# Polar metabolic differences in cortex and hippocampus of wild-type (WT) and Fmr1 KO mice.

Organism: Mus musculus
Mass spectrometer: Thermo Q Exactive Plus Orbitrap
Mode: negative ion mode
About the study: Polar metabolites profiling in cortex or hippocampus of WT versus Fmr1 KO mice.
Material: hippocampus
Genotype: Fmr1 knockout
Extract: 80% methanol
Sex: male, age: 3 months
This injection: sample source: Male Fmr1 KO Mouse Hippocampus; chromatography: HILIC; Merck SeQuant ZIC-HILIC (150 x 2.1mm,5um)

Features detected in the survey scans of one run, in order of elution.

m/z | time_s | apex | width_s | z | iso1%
220.178 | 557 | 3.8e4 | 15 | - | -
484.993 | 557 | 3.0e4 | 13 | - | -
647.065 | 557 | 9.5e4 | 15 | 1 | 23
228.957 | 559 | 2.2e5 | 20 | - | -
380.945 | 559 | 1.5e5 | 16 | - | -
345.023 | 559 | 1.2e5 | 19 | 1 | 12
230.114 | 559 | 1.1e5 | 12 | 1 | 8
280.104 | 559 | 8.6e4 | 14 | 1 | 18
324.011 | 559 | 7.5e4 | 10 | - | -
402.991 | 559 | 6.7e4 | 10 | - | -
190.017 | 559 | 6.2e4 | 26 | - | -
177.040 | 559 | 5.3e4 | 13 | - | -
440.912 | 559 | 4.8e4 | 10 | - | -
327.985 | 559 | 3.6e4 | 8 | - | -
113.043 | 559 | 3.2e4 | 10 | - | -
398.956 | 559 | 3.2e5 | 15 | 1 | 11
344.039 | 559 | 3.2e5 | 22 | 1 | 13
175.115 | 560 | 4.5e4 | 33 | - | -
295.031 | 560 | 3.7e4 | 9 | - | -
325.014 | 560 | 3.2e4 | 12 | - | -
621.085 | 560 | 3.2e4 | 14 | - | -
213.143 | 560 | 3.1e4 | 7 | - | -
495.031 | 560 | 3.0e4 | 10 | - | -
515.056 | 560 | 2.9e4 | 14 | - | -
328.981 | 560 | 1.2e5 | 10 | 1 | 11
83.024 | 562 | 1.3e5 | 6 | - | -
130.022 | 562 | 1.2e5 | 19 | - | -
145.050 | 562 | 1.2e5 | 14 | - | -
91.029 | 562 | 1.1e5 | 9 | - | -
251.003 | 562 | 1.0e5 | 13 | - | -
171.066 | 562 | 8.6e4 | 16 | - | -
317.028 | 562 | 8.6e4 | 12 | - | -
120.056 | 562 | 8.6e4 | 7 | - | -
92.024 | 562 | 6.2e4 | 10 | - | -
81.044 | 562 | 5.6e4 | 6 | - | -
203.067 | 562 | 5.5e4 | 16 | - | -
78.965 | 562 | 4.6e4 | 23 | - | -
82.040 | 562 | 4.6e4 | 22 | - | -
145.086 | 562 | 4.2e4 | 42 | - | -
295.020 | 562 | 4.1e4 | 13 | - | -
